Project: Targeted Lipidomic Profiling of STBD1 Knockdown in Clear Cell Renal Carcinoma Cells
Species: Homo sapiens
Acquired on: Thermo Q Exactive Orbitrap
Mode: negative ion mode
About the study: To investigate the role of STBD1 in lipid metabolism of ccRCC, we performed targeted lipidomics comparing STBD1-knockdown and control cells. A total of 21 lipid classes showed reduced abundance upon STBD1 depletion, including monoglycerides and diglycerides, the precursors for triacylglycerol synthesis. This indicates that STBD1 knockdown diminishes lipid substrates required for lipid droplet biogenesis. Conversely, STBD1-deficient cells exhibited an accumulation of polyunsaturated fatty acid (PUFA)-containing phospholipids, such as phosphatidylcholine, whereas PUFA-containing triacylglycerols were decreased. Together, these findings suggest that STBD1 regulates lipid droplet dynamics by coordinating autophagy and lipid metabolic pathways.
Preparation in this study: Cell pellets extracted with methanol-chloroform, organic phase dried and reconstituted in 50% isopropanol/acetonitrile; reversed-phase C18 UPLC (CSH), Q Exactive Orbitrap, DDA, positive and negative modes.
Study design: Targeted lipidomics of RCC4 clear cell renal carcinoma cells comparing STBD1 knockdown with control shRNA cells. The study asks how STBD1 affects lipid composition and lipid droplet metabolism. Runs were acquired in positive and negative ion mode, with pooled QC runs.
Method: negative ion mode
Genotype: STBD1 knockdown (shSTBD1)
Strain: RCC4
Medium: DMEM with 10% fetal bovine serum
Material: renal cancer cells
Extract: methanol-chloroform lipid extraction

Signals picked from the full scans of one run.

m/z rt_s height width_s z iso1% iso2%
221.0244 422 2.0e4 70 - - -
227.0923 422 1.6e4 70 - - -
543.4383 423 1.3e5 6 1 58 -
813.5378 423 1.2e5 13 1 58 18
904.6005 423 8.7e4 6 1 56 -
881.5249 423 7.9e4 10 - - -
640.4254 423 6.0e4 8 - - -
562.3662 423 4.8e4 6 - - -
560.3685 423 4.5e4 6 - - -
685.5302 423 4.0e4 11 - - -
803.5082 423 2.6e4 8 - - -
806.4990 423 2.5e4 13 - - -
972.5880 423 2.2e4 6 - - -
898.5596 423 2.2e4 8 - - -
296.8905 423 2.1e4 155 - - -
871.4957 423 1.7e4 10 - - -
297.1708 423 1.7e4 11 - - -
771.5185 425 1.5e5 24 1 51 -
1221.7087 425 5.5e4 8 - - -
848.5456 425 4.7e4 18 - - -
839.5062 425 2.4e4 26 - - -
499.3643 425 1.6e4 70 - - -
458.8898 425 1.6e4 72 - - -
782.8305 425 1.5e4 29 - - -
925.5064 427 8.5e4 6 1 50 -
901.5076 427 4.5e4 16 1 55 -
993.4923 427 3.9e4 6 - - -
300.9023 427 1.8e4 34 - - -
249.9642 427 1.3e4 41 - - -
832.5139 428 6.7e4 16 - - -
969.4952 428 2.5e4 10 1 52 -
733.5033 428 2.3e4 6 - - -
605.8885 428 1.6e4 24 - - -
438.8741 428 1.4e4 44 - - -
760.5497 430 2.8e4 6 - - -
849.5490 430 2.5e4 26 - - -
1020.4636 430 1.8e4 16 - - -
758.5359 430 1.6e4 29 - - -
840.5073 430 1.6e4 20 - - -
1389.7143 430 1.4e4 11 - - -
